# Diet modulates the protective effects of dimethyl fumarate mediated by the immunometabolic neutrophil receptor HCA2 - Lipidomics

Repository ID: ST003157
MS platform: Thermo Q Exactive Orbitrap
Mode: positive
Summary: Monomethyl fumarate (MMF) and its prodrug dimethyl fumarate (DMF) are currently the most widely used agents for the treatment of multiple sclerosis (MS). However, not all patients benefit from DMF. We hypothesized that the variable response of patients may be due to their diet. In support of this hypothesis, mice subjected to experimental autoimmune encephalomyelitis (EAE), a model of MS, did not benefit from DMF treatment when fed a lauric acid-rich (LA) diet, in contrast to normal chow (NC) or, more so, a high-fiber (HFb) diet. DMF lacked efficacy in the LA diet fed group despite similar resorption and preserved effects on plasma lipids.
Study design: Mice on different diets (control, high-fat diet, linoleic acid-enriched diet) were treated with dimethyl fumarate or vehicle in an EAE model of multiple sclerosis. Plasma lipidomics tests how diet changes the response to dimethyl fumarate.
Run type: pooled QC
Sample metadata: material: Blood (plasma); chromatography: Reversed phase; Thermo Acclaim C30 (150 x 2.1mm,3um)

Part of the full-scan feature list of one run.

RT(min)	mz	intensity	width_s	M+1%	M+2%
1.20	796.803	3.9e6	4	-	-
1.20	826.154	3.7e6	6	-	-
1.20	767.454	3.4e6	6	-	-
1.22	730.431	5.5e6	13	-	-
1.22	437.233	5.1e6	9	-	-
1.22	606.867	5.0e6	15	-	-
1.22	795.969	4.8e6	15	130	-
1.22	892.532	4.7e6	10	-	-
1.22	707.917	4.6e6	15	96	-
1.22	1150.672	4.4e6	15	-	-
1.22	1194.697	4.4e6	13	-	-
1.22	558.659	4.3e6	9	110	-
1.22	549.309	4.3e6	11	92	-
1.22	858.973	4.0e6	11	103	-
1.22	1062.619	3.7e6	18	-	-
1.22	850.986	3.5e6	11	143	-
1.22	1238.722	3.4e6	18	-	-
1.22	817.981	3.2e6	10	-	-
1.22	660.068	2.6e6	15	-	-
1.22	677.388	2.5e6	15	-	-
1.22	736.427	2.1e6	15	-	-
1.22	873.501	2.0e6	17	-	-
1.22	1507.831	1.7e6	14	-	-
1.25	562.340	5.1e6	11	46	-
1.25	828.973	5.0e6	9	76	-
1.25	652.869	4.5e6	11	98	-
1.25	569.311	3.9e6	9	-	-
1.25	919.502	3.9e6	11	96	-
1.25	941.517	3.5e6	8	-	-
1.25	1215.628	3.3e6	11	-	-
1.25	914.547	3.3e6	15	69	-
1.25	740.395	3.0e6	14	-	-
1.25	500.293	2.9e6	9	-	-
1.25	1419.782	2.9e6	14	66	-
1.25	1111.600	2.8e6	11	-	-
1.25	721.417	2.5e6	18	-	-
1.25	780.454	2.4e6	15	-	-
1.25	1018.594	2.2e6	15	-	-
1.25	685.903	2.1e6	11	115	-
1.25	1463.807	1.9e6	14	-	-
1.28	663.836	5.8e6	10	66	-
1.28	674.882	5.4e6	11	112	-
1.28	638.843	5.1e6	8	61	-
1.28	534.634	5.0e6	10	-	-
1.28	525.285	4.8e6	11	-	-
1.28	578.995	4.8e6	8	-	-
1.28	891.954	4.8e6	8	-	-
1.28	630.856	4.7e6	11	61	-
1.28	1287.703	4.5e6	14	65	-
1.28	705.385	4.5e6	11	-	-
1.28	573.336	4.5e6	9	-	-
1.28	608.844	4.5e6	9	69	-
1.28	949.503	4.3e6	11	72	-
1.28	588.010	3.3e6	9	126	-
1.28	536.656	3.1e6	15	62	-
1.28	732.407	3.0e6	14	-	-
1.28	1083.549	3.0e6	10	-	-
1.28	578.659	2.8e6	11	-	-
1.28	585.285	2.4e6	10	-	-
1.28	903.502	2.0e6	10	-	-
1.28	1001.571	1.7e6	15	-	-
1.30	693.334	5.6e6	8	70	-
1.30	1331.731	5.4e6	10	43	-
1.30	913.967	5.2e6	13	-	-
1.30	871.024	5.1e6	8	-	-
1.30	972.019	4.4e6	11	-	-
1.30	1375.758	4.1e6	11	-	-
1.30	869.437	3.6e6	10	-	-
1.30	848.427	3.4e6	8	-	-
1.30	1155.627	3.4e6	11	68	-
1.30	1243.678	2.9e6	14	84	-
1.30	1171.605	2.7e6	11	-	-
1.30	880.984	2.5e6	14	-	-
1.30	564.319	2.5e6	16	-	-
1.30	935.980	2.5e6	11	-	-
1.30	541.259	2.3e6	11	-	-
1.30	692.401	1.9e6	14	-	-
1.30	585.355	1.8e6	14	-	-
1.30	913.519	1.8e6	15	-	-
1.34	1391.731	2.7e6	13	-	-
1.34	824.480	2.0e6	16	-	-
1.39	441.243	2.1e6	8	-	-
1.43	395.266	2.0e6	11	-	-
1.43	480.274	1.1e6	8	-	-
1.43	498.285	9.3e5	10	-	-
1.43	513.159	8.4e5	8	-	-
1.43	516.296	5.9e5	8	-	-
1.48	471.185	1.1e6	8	-	-
1.48	346.007	7.8e5	27	-	-
1.48	499.286	5.1e5	8	-	-
1.48	282.202	4.9e5	7	-	-
1.48	842.532	3.9e5	10	-	-
1.48	501.301	3.3e5	7	-	-
1.48	274.058	1.8e5	8	-	-
1.52	427.264	5.4e6	14	24	3
1.52	443.237	1.5e6	11	24	-
1.52	886.560	3.2e5	9	-	-
1.52	820.521	3.0e5	10	-	-
1.52	387.271	2.8e5	7	-	-
1.52	495.149	2.7e5	7	-	-
